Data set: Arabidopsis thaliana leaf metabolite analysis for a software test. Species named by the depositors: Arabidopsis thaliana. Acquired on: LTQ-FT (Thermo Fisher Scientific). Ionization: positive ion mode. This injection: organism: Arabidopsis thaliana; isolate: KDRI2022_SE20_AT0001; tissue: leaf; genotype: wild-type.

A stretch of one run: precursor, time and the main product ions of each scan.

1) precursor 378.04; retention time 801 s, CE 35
309.89=100

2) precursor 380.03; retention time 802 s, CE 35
310.05=3
311.24=16
311.98=100

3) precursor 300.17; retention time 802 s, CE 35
103.23=4
121.14=100
138.16=8
246.04=2
281.60=9
282.57=53
291.52=3

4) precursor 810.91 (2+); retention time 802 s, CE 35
308.16=2
665.99=16
679.99=53
681.04=5
688.73=3
722.53=12
723.48=2
727.70=5
736.51=100
737.47=8
788.03=20
793.19=11
794.04=3
801.62=4
994.46=4
1065.47=8
1066.51=3
1164.52=17
1165.54=10
1221.53=5
1222.54=4

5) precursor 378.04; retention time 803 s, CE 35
309.92=100

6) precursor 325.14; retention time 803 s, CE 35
146.15=100
268.14=25
269.26=14
306.24=8
307.76=96

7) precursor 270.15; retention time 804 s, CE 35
136.14=8
137.11=7
204.20=3
209.10=16
224.47=10
225.18=52
226.13=8
227.01=2
241.97=11
251.30=11
252.22=27
252.94=100
254.19=5
255.20=3

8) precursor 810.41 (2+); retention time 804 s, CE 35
439.06=2
538.19=2
665.74=9
666.49=6
679.95=60
680.86=5
722.29=7
722.98=8
727.82=6
736.56=100
737.51=6
788.01=14
792.74=4
793.58=6
801.44=3
994.35=3
1065.51=8
1066.42=4
1164.56=15
1165.53=8
1166.48=3
1221.55=6
1222.56=5

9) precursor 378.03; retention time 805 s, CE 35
309.88=100

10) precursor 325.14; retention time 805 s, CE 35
146.16=98
268.15=28
269.18=9
305.85=5
307.64=100

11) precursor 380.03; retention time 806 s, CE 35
311.89=100

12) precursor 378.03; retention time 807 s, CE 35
309.90=100

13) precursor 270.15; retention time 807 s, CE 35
136.23=5
137.28=4
168.05=2
189.10=5
195.48=2
204.23=15
208.55=3
209.18=23
210.43=3
224.19=14
225.07=96
226.05=19
238.14=2
240.09=2
241.99=12
247.98=4
251.27=4
252.19=33
253.02=100
255.11=2
261.05=2
261.66=3

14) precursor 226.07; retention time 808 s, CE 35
180.14=33
208.97=100

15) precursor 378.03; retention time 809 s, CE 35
309.91=100

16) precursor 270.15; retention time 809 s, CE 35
136.13=4
137.13=5
167.91=2
169.19=2
204.19=4
209.10=39
210.30=3
219.11=2
224.16=8
225.03=100
226.11=13
227.05=2
234.18=2
241.98=10
251.19=7
251.97=24
252.96=79
254.91=4
260.91=4
261.53=3

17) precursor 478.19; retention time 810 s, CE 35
162.11=4
163.14=2
180.22=12
191.14=5
208.09=3
209.06=15
226.11=100

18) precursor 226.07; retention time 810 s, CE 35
180.13=41
208.37=16
209.07=100

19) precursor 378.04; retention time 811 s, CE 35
309.92=100

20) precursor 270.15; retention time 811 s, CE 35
136.17=2
137.32=3
192.20=3
206.02=3
208.50=3
209.15=24
213.12=3
225.00=100
226.18=12
239.14=3
242.14=8
251.35=5
252.32=32
253.11=33
255.03=3
261.59=2

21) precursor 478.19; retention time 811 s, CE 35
162.16=5
180.21=10
191.17=5
208.36=4
209.19=12
226.08=100

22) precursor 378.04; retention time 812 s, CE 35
309.88=100

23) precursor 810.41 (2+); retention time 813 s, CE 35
308.24=4
421.19=2
439.20=3
456.26=4
538.22=2
666.01=25
679.79=55
680.42=33
722.36=14
723.03=10
727.69=8
728.44=3
736.29=100
736.92=66
788.05=28
788.93=3
792.78=5
793.65=14
801.33=2
801.94=2
994.36=6
995.46=3
1065.38=10
1066.46=6
1164.50=30
1165.53=14
1221.59=12
1222.58=7

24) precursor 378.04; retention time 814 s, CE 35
309.34=11
309.97=100

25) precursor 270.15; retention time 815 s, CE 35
136.21=5
137.25=3
155.07=2
204.20=5
209.09=21
210.22=4
224.99=52
226.16=6
234.24=3
242.02=5
247.75=2
251.34=6
252.10=21
253.02=100

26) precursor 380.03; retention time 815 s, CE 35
311.85=100

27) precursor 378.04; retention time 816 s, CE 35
309.20=9
309.91=100

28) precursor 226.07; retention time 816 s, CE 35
180.11=39
208.39=19
209.09=100

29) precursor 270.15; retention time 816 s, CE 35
91.03=3
136.23=3
137.24=4
224.59=4
225.20=12
251.36=5
252.25=25
253.02=100
254.12=2
260.83=2

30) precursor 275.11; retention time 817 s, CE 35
83.37=4
102.24=3
107.43=7
113.37=22
119.20=5
121.25=17
132.13=13
143.16=4
149.49=3
153.32=7
175.57=8
185.11=100
189.33=10
200.70=5
211.05=17
216.20=2
219.30=8
227.40=7
229.11=17
229.84=47
239.14=40
241.04=7
245.38=7
254.34=12
257.06=42
258.11=4
262.87=27
265.72=12

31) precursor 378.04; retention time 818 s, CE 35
309.89=100

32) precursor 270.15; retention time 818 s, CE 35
136.21=5
137.19=3
224.46=2
225.08=7
242.09=4
251.06=5
251.87=4
252.87=100

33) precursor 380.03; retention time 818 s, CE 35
311.82=100

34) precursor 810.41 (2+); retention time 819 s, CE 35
308.24=3
456.29=2
665.79=8
666.42=6
680.03=52
680.91=5
722.54=17
727.62=7
736.49=100
737.36=9
787.81=15
788.43=10
793.19=7
794.05=3
801.66=3
994.32=6
995.38=3
1065.38=7
1066.53=4
1164.50=20
1165.53=10
1166.53=2
1221.50=8
1222.52=4

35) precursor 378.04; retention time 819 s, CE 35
309.89=100

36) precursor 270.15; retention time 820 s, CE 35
136.29=7
137.20=4
204.14=3
209.12=11
212.92=3
224.21=5
225.08=26
226.20=4
228.24=2
238.04=3
241.53=3
242.22=7
251.09=7
252.28=42
253.04=100
255.13=4
261.14=3
261.86=2

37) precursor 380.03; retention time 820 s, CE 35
311.91=100

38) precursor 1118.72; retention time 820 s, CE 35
344.32=69
367.37=65
429.26=25
493.43=26
609.10=60
703.19=16
772.57=50
968.15=100
1064.37=23
1086.39=59
1100.11=30

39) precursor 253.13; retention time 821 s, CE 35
73.37=4
90.72=21
91.38=18
120.27=9
127.15=7
145.18=18
157.02=7
161.25=4
162.42=10
163.09=46
169.13=4
193.09=11
194.18=7
195.02=4
197.11=24
199.06=12
207.13=100
208.23=72
211.30=6
217.22=10
223.54=5
225.26=17
229.30=5
235.05=58
236.22=6
238.21=5
243.69=20
244.45=19

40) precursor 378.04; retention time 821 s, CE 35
309.89=100

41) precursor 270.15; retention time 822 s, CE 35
136.11=7
137.24=6
209.07=4
210.27=3
213.27=2
224.00=4
225.10=13
226.15=3
242.05=6
251.08=5
252.21=28
252.92=100
254.25=3
255.23=2

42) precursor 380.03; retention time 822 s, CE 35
217.15=2
309.97=4
311.14=21
311.96=100

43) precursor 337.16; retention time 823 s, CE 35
158.17=14
291.03=100
307.54=2
308.59=7
318.16=2
319.10=15
320.04=3

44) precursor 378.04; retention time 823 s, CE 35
309.86=100

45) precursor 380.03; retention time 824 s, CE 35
311.95=100

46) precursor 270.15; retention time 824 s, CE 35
120.38=2
136.26=9
137.23=7
192.29=5
204.03=7
206.23=2
209.05=30
213.36=2
224.08=4
225.12=58
226.19=14
227.32=4
234.24=2
242.05=15
248.82=2
251.20=14
252.11=25
253.01=100
254.30=3
255.24=6
260.63=5
261.68=3

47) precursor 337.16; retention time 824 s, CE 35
158.23=20
291.07=100
308.58=4
318.33=2
319.19=13
320.18=2

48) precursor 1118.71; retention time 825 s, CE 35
362.04=94
494.42=22
560.65=100
643.06=52
682.26=39
752.01=33
812.97=16
834.83=64
869.21=21
986.05=34
1012.79=82
1074.47=47
1082.29=84
1100.35=32

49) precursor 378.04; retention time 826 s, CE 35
309.93=100

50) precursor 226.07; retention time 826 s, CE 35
180.10=41
208.36=19
209.10=100

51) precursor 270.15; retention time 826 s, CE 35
136.13=4
137.18=3
204.19=2
206.12=2
209.11=34
223.27=2
225.00=100
226.16=16
241.53=4
242.19=11
251.23=8
252.41=38
253.10=39
254.17=2
255.08=2
260.93=3
